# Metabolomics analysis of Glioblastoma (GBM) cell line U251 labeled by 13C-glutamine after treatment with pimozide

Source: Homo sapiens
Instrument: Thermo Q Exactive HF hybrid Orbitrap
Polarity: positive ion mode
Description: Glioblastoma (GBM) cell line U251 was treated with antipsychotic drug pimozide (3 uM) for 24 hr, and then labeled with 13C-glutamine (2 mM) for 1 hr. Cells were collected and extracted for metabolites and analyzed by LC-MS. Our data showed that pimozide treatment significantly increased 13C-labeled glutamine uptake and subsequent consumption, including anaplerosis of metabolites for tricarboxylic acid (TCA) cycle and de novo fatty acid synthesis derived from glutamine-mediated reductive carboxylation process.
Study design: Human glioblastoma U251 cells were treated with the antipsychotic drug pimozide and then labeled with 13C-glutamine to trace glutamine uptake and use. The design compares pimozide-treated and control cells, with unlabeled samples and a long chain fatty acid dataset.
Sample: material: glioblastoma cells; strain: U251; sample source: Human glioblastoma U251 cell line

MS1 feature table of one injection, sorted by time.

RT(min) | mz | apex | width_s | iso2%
15.32 | 714.470 | 2.5e5 | 4 | -
15.32 | 704.966 | 2.0e5 | 2 | -
15.32 | 768.870 | 1.7e5 | 3 | -
15.32 | 715.054 | 1.5e5 | 2 | -
15.32 | 769.144 | 5.3e5 | 4 | -
15.32 | 857.261 | 4.8e5 | 3 | -
15.32 | 857.161 | 3.0e5 | 3 | -
15.32 | 846.157 | 2.7e5 | 4 | -
15.32 | 769.508 | 2.1e5 | 3 | -
15.32 | 769.326 | 4.6e5 | 3 | -
15.32 | 779.876 | 3.6e5 | 4 | -
15.33 | 705.134 | 2.6e5 | 3 | -
15.33 | 779.785 | 5.1e5 | 3 | -
15.33 | 779.238 | 2.4e5 | 2 | -
15.33 | 243.087 | 2.3e5 | 3 | -
15.33 | 265.069 | 1.8e5 | 3 | -
15.34 | 219.137 | 3.2e5 | 4 | -
15.35 | 593.817 | 2.4e5 | 3 | -
15.36 | 244.154 | 4.9e5 | 29 | -
15.38 | 256.154 | 1.8e5 | 5 | -
15.40 | 761.740 | 1.6e5 | 2 | -
15.41 | 544.845 | 1.6e5 | 2 | -
15.41 | 423.274 | 4.1e5 | 2 | -
15.42 | 304.175 | 1.6e5 | 7 | -
15.46 | 600.984 | 1.5e5 | 2 | -
15.54 | 329.156 | 4.7e5 | 8 | -
15.54 | 445.287 | 2.9e5 | 2 | -
15.55 | 195.099 | 4.9e5 | 4 | -
15.57 | 101.060 | 8.6e5 | 8 | -
15.57 | 252.180 | 5.5e5 | 7 | -
15.58 | 257.136 | 2.5e5 | 8 | -
15.58 | 271.115 | 1.5e5 | 13 | -
15.59 | 258.169 | 6.9e5 | 3 | -
15.59 | 280.151 | 9.4e5 | 2 | -
15.59 | 240.159 | 3.2e5 | 2 | -
15.59 | 193.122 | 1.5e5 | 9 | -
15.59 | 246.169 | 1.1e6 | 8 | -
15.59 | 251.125 | 5.2e5 | 9 | -
15.60 | 229.143 | 3.3e5 | 9 | -
15.61 | 785.642 | 2.8e5 | 4 | -
15.62 | 262.164 | 3.4e5 | 7 | -
15.62 | 785.142 | 1.6e5 | 4 | -
15.62 | 267.120 | 2.4e5 | 10 | -
15.62 | 785.391 | 3.4e5 | 3 | -
15.65 | 467.300 | 2.2e5 | 2 | -
15.67 | 246.133 | 9.7e5 | 5 | -
15.67 | 256.154 | 4.0e5 | 4 | -
15.67 | 239.127 | 3.9e5 | 4 | -
15.67 | 181.086 | 2.6e5 | 4 | -
15.67 | 211.096 | 2.5e5 | 6 | -
15.67 | 228.122 | 1.8e5 | 6 | -
15.68 | 229.107 | 3.8e5 | 5 | -
15.68 | 169.086 | 3.9e5 | 10 | -
15.68 | 109.065 | 1.9e5 | 7 | -
15.70 | 260.185 | 2.2e5 | 3 | -
15.70 | 288.180 | 1.9e5 | 8 | -
15.71 | 255.120 | 2.9e5 | 3 | -
15.71 | 269.136 | 2.4e5 | 11 | -
15.73 | 489.314 | 1.7e5 | 2 | -
15.73 | 329.156 | 4.7e5 | 5 | -
15.76 | 130.159 | 8.3e5 | 29 | -
15.76 | 290.141 | 3.5e5 | 3 | -
15.77 | 267.157 | 2.1e5 | 6 | -
15.78 | 153.091 | 1.5e5 | 39 | -
15.78 | 171.101 | 1.5e5 | 5 | -
15.78 | 250.164 | 3.7e5 | 7 | -
15.79 | 224.185 | 2.1e5 | 3 | -
15.80 | 207.159 | 4.0e5 | 3 | -
15.82 | 237.148 | 4.2e5 | 4 | -
15.83 | 320.206 | 1.5e5 | 7 | -
15.83 | 325.161 | 2.1e5 | 11 | -
15.84 | 264.144 | 1.8e5 | 7 | -
15.87 | 253.141 | 2.9e5 | 7 | -
15.87 | 213.148 | 1.8e5 | 5 | -
15.87 | 237.110 | 1.6e5 | 7 | -
15.88 | 332.170 | 1.7e5 | 4 | -
15.89 | 249.109 | 2.0e5 | 7 | -
15.89 | 227.127 | 6.4e5 | 3 | -
15.90 | 258.169 | 2.1e5 | 5 | -
15.92 | 419.189 | 1.6e5 | 6 | -
15.94 | 214.142 | 1.9e5 | 3 | -
15.95 | 299.146 | 3.6e5 | 3 | -
15.95 | 309.130 | 1.5e5 | 5 | -
15.95 | 314.128 | 1.9e5 | 3 | -
15.97 | 153.127 | 1.8e5 | 2 | -
15.97 | 244.154 | 6.3e5 | 5 | -
15.97 | 170.154 | 5.3e5 | 2 | -
15.97 | 152.143 | 3.9e5 | 2 | -
15.97 | 135.117 | 1.9e5 | 3 | -
15.97 | 254.115 | 1.8e5 | 2 | -
15.97 | 180.138 | 1.7e5 | 2 | -
15.98 | 74.060 | 3.1e5 | 43 | -
15.98 | 99.080 | 1.8e5 | 5 | -
15.98 | 202.143 | 1.7e5 | 16 | -
15.99 | 239.127 | 7.9e5 | 4 | -
15.99 | 326.253 | 6.7e5 | 7 | -
15.99 | 474.302 | 1.7e5 | 2 | -
16.00 | 276.180 | 2.0e5 | 8 | -
16.01 | 232.154 | 6.8e5 | 3 | -
16.01 | 254.135 | 2.5e5 | 3 | -
